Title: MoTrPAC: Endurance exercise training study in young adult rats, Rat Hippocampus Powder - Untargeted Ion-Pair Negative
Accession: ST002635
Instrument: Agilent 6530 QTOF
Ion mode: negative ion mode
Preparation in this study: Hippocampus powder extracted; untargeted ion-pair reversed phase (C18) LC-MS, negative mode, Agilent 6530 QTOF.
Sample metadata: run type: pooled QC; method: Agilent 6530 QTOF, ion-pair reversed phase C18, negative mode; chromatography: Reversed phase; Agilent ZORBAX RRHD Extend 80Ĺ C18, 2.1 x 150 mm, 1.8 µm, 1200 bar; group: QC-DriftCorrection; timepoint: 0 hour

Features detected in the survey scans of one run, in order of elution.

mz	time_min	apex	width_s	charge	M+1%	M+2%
848.523	17.36	1.2e3	16	-	-	-
914.580	17.36	1.1e3	11	-	-	-
1087.024	17.36	1.1e3	15	2	112	-
844.579	17.40	1.6e3	17	-	-	-
881.501	17.40	1.6e3	10	-	-	-
512.300	17.40	1.3e3	6	-	-	-
683.948	17.40	1.3e3	20	-	-	-
1017.476	17.40	1.0e3	9	-	-	-
427.322	17.41	4.2e3	8	1	26	-
636.010	17.41	1.8e3	25	-	-	-
396.147	17.41	1.6e3	10	-	-	-
781.573	17.41	1.4e3	17	-	-	-
820.639	17.41	1.1e3	8	-	-	-
763.543	17.43	2.5e3	19	-	-	-
846.558	17.43	2.3e3	56	-	-	-
511.018	17.43	1.9e3	22	-	-	-
880.500	17.45	2.1e3	10	-	-	-
556.981	17.46	2.2e3	28	-	-	-
